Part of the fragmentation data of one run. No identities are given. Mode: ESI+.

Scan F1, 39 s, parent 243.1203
70.065 | 15; 81.070 | 13; 83.049 | 11; 84.960 | 17; 95.049 | 22; 97.065 | 13; 99.044 | 27; 107.086 | 11; 109.065 | 16; 123.080 | 19; 125.096 | 13; 127.076 | 14; 147.081 | 11; 165.091 | 18; 175.028 | 11; 179.070 | 11; 201.045 | 12; 207.065 | 12; 207.102 | 15; 207.138 | 16; 225.110 | 12; 243.120 | 100

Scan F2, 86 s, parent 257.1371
81.070 | 5; 83.049 | 5; 89.060 | 5; 95.049 | 9; 95.086 | 7; 99.044 | 13; 109.065 | 10; 111.081 | 8; 121.065 | 10; 123.081 | 8; 135.080 | 5; 139.075 | 5; 140.068 | 6; 153.091 | 5; 161.096 | 5; 179.107 | 6; 183.100 | 6; 193.086 | 5; 221.082 | 5; 221.118 | 6; 239.127 | 11; 257.136 | 100

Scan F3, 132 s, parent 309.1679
81.070 | 10; 85.065 | 6; 95.049 | 7; 95.086 | 7; 99.044 | 13; 102.091 | 7; 107.086 | 6; 109.065 | 11; 111.081 | 6; 123.081 | 10; 123.117 | 9; 125.096 | 9; 135.081 | 7; 139.076 | 8; 163.112 | 8; 202.108 | 7; 205.122 | 7; 247.131 | 7; 251.126 | 8; 267.156 | 7; 291.158 | 8; 309.167 | 100

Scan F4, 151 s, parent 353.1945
70.065 | 3; 81.070 | 3; 85.065 | 3; 93.070 | 4; 95.049 | 4; 95.086 | 3; 99.044 | 5; 107.086 | 5; 109.065 | 4; 119.086 | 3; 121.101 | 3; 123.080 | 5; 125.096 | 5; 127.075 | 3; 133.101 | 4; 135.080 | 3; 149.096 | 3; 165.091 | 3; 265.072 | 3; 295.151 | 4; 335.183 | 4; 353.194 | 100

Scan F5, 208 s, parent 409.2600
85.065 | 29; 93.070 | 18; 95.049 | 19; 95.086 | 17; 97.065 | 15; 99.044 | 38; 107.086 | 27; 109.065 | 25; 111.081 | 17; 121.101 | 17; 123.081 | 26; 125.096 | 30; 127.075 | 18; 135.080 | 18; 137.096 | 16; 145.101 | 16; 149.096 | 19; 153.091 | 16; 155.107 | 15; 165.091 | 17; 257.045 | 24; 409.257 | 100

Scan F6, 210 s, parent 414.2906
93.070 | 49; 95.086 | 76; 99.044 | 100; 107.086 | 68; 109.065 | 67; 111.081 | 54; 121.101 | 42; 123.081 | 56; 125.096 | 100; 127.075 | 63; 135.080 | 57; 149.096 | 68; 153.091 | 48; 163.112 | 38; 165.091 | 49; 167.107 | 67; 183.102 | 52; 209.117 | 64; 343.228 | 43; 351.217 | 61; 361.238 | 66; 379.249 | 73

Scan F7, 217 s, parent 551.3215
81.070 | 6; 95.086 | 7; 99.044 | 8; 107.086 | 9; 109.065 | 7; 109.102 | 6; 121.102 | 6; 123.081 | 8; 125.096 | 9; 145.102 | 7; 149.097 | 6; 153.092 | 6; 165.090 | 7; 184.073 | 15; 227.128 | 9; 251.125 | 9; 309.167 | 8; 335.182 | 7; 435.237 | 11; 493.281 | 7; 533.311 | 8; 551.321 | 100

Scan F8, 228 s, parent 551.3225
81.070 | 9; 93.070 | 9; 95.049 | 9; 95.086 | 9; 99.044 | 12; 107.086 | 10; 109.065 | 10; 123.080 | 10; 125.096 | 12; 135.081 | 8; 149.096 | 10; 165.090 | 11; 184.074 | 20; 207.099 | 9; 251.125 | 11; 265.140 | 10; 309.167 | 14; 335.184 | 13; 393.226 | 8; 435.237 | 14; 493.281 | 10; 551.319 | 100

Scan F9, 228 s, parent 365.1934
71.049 | 13; 81.070 | 18; 85.065 | 13; 93.070 | 15; 95.049 | 16; 95.086 | 18; 99.044 | 17; 107.086 | 19; 109.065 | 16; 109.101 | 14; 119.086 | 14; 121.101 | 13; 123.080 | 13; 125.096 | 16; 127.112 | 15; 133.101 | 13; 135.080 | 12; 139.112 | 13; 149.096 | 15; 155.107 | 13; 165.091 | 12; 365.192 | 100

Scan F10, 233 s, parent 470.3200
93.070 | 54; 95.086 | 55; 99.044 | 83; 102.091 | 39; 107.086 | 59; 109.065 | 61; 111.080 | 40; 121.101 | 48; 123.080 | 48; 125.096 | 100; 127.075 | 82; 145.101 | 44; 149.096 | 42; 153.091 | 58; 163.112 | 48; 165.091 | 48; 167.107 | 63; 183.102 | 50; 209.117 | 55; 295.189 | 67; 417.267 | 55; 435.281 | 49

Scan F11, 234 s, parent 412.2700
71.049 | 49; 81.070 | 51; 83.049 | 43; 83.086 | 51; 85.065 | 48; 89.060 | 57; 93.070 | 49; 95.049 | 43; 95.086 | 65; 99.044 | 100; 107.086 | 79; 109.065 | 64; 109.101 | 52; 123.080 | 68; 125.096 | 93; 127.075 | 56; 127.112 | 54; 133.086 | 47; 149.096 | 58; 183.102 | 44; 205.123 | 57; 223.133 | 52

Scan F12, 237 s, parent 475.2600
59.050 | 85; 71.050 | 59; 81.070 | 59; 85.065 | 46; 93.070 | 68; 95.049 | 62; 95.086 | 88; 99.044 | 93; 107.085 | 73; 109.065 | 73; 109.101 | 49; 111.081 | 52; 119.086 | 46; 123.080 | 65; 125.096 | 100; 133.101 | 48; 135.080 | 60; 137.096 | 48; 149.096 | 58; 153.091 | 47; 165.091 | 54; 457.254 | 63

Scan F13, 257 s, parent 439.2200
67.055 | 45; 81.070 | 67; 93.070 | 70; 95.049 | 45; 95.086 | 95; 97.065 | 52; 99.044 | 82; 107.086 | 90; 109.065 | 63; 109.101 | 100; 111.080 | 56; 119.086 | 52; 121.101 | 56; 123.080 | 62; 125.096 | 73; 133.101 | 74; 135.080 | 57; 137.096 | 48; 149.096 | 50; 195.100 | 54; 211.094 | 59; 251.126 | 62

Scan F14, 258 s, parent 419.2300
71.050 | 34; 81.070 | 86; 85.065 | 34; 93.070 | 73; 95.049 | 53; 95.086 | 79; 97.101 | 34; 99.044 | 69; 99.080 | 38; 107.086 | 58; 109.065 | 48; 109.101 | 71; 111.081 | 40; 121.101 | 41; 123.080 | 57; 125.096 | 100; 133.101 | 62; 135.080 | 37; 135.117 | 36; 141.091 | 40; 149.096 | 44; 195.138 | 42

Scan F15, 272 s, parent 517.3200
71.050 | 15; 81.070 | 23; 83.049 | 17; 93.070 | 24; 95.049 | 15; 95.086 | 22; 97.065 | 15; 99.044 | 31; 107.086 | 29; 109.065 | 19; 109.101 | 16; 111.080 | 18; 123.081 | 19; 125.096 | 31; 149.096 | 32; 153.091 | 16; 167.107 | 25; 183.102 | 18; 195.102 | 24; 275.164 | 15; 293.175 | 26; 517.324 | 100

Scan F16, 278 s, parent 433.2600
81.070 | 8; 93.070 | 5; 95.049 | 5; 95.085 | 9; 97.065 | 5; 99.044 | 7; 107.085 | 8; 109.065 | 6; 109.101 | 9; 111.081 | 4; 119.086 | 5; 121.101 | 6; 123.081 | 5; 125.096 | 10; 133.065 | 11; 133.101 | 6; 134.068 | 8; 135.081 | 5; 149.096 | 5; 153.091 | 5; 187.112 | 6; 433.258 | 100

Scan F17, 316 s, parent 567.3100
57.070 | 11; 81.070 | 15; 83.086 | 12; 86.097 | 12; 93.070 | 10; 95.086 | 13; 97.101 | 11; 107.085 | 16; 109.101 | 14; 111.080 | 9; 121.101 | 11; 125.096 | 19; 127.112 | 10; 193.122 | 10; 197.078 | 13; 211.094 | 13; 227.128 | 12; 227.176 | 11; 379.209 | 16; 393.224 | 14; 423.197 | 11; 567.312 | 100

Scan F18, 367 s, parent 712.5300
81.070 | 97; 93.070 | 70; 95.049 | 87; 95.086 | 81; 99.044 | 100; 107.086 | 61; 109.065 | 65; 109.101 | 60; 111.081 | 47; 121.101 | 45; 123.080 | 46; 125.096 | 75; 133.101 | 58; 135.081 | 46; 149.096 | 86; 151.112 | 52; 153.091 | 57; 165.091 | 58; 167.107 | 62; 183.102 | 77; 227.128 | 86; 375.217 | 41

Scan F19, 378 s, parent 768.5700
81.070 | 92; 93.070 | 69; 95.049 | 49; 95.086 | 91; 99.044 | 96; 107.086 | 75; 109.065 | 61; 109.101 | 70; 111.080 | 61; 119.086 | 54; 121.101 | 47; 123.080 | 46; 125.096 | 68; 127.075 | 44; 133.101 | 59; 149.096 | 100; 151.112 | 72; 153.091 | 46; 165.091 | 69; 167.107 | 98; 183.101 | 69; 459.275 | 44

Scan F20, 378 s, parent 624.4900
57.070 | 56; 81.070 | 99; 83.086 | 45; 89.060 | 47; 93.070 | 61; 95.085 | 100; 99.044 | 64; 105.070 | 50; 107.086 | 53; 109.065 | 46; 109.101 | 55; 111.081 | 56; 119.086 | 54; 121.101 | 48; 123.080 | 58; 133.101 | 65; 137.096 | 48; 149.096 | 61; 151.111 | 56; 167.107 | 66; 183.102 | 54; 371.240 | 58

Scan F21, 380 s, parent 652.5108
81.070 | 93; 93.070 | 44; 95.086 | 93; 99.044 | 100; 107.085 | 54; 109.101 | 54; 111.080 | 53; 119.086 | 84; 121.101 | 53; 123.080 | 43; 127.075 | 55; 133.101 | 55; 145.101 | 47; 149.096 | 47; 151.112 | 65; 159.117 | 47; 165.091 | 59; 167.107 | 53; 183.102 | 67; 239.163 | 51; 361.237 | 50; 411.363 | 75

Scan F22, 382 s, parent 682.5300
71.086 | 52; 81.070 | 100; 93.070 | 83; 95.086 | 78; 99.044 | 73; 105.070 | 58; 107.086 | 78; 109.065 | 61; 109.101 | 78; 119.085 | 75; 121.101 | 51; 123.081 | 52; 133.101 | 66; 135.117 | 46; 137.096 | 52; 145.102 | 52; 149.096 | 83; 151.112 | 63; 153.091 | 46; 165.091 | 59; 167.107 | 64; 183.102 | 66

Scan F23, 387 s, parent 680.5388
81.070 | 85; 93.070 | 71; 95.086 | 100; 99.044 | 74; 107.086 | 74; 109.065 | 68; 109.101 | 52; 111.081 | 54; 119.086 | 74; 121.101 | 64; 127.075 | 75; 133.101 | 66; 145.101 | 69; 149.097 | 68; 151.112 | 74; 153.091 | 78; 159.117 | 48; 165.091 | 53; 167.107 | 67; 183.102 | 87; 209.117 | 60; 361.238 | 72

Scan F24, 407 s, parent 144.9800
62.929 | 17; 103.956 | 11; 121.966 | 100; 144.982 | 7

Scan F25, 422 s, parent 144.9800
62.929 | 15; 103.956 | 11; 121.966 | 100; 144.982 | 7

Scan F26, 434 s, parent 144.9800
62.929 | 17; 103.956 | 12; 121.966 | 100; 144.982 | 6

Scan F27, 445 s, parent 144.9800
62.930 | 16; 103.956 | 11; 121.966 | 100; 144.982 | 7

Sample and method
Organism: Homo sapiens
Instrument: Q Exactive
This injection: method: C18 positive ESI, Q Exactive; material: oral cavity; clinical group: healthy; extract: ethanol-water (9:1)
Title: Amerindians UrbanizationGradient
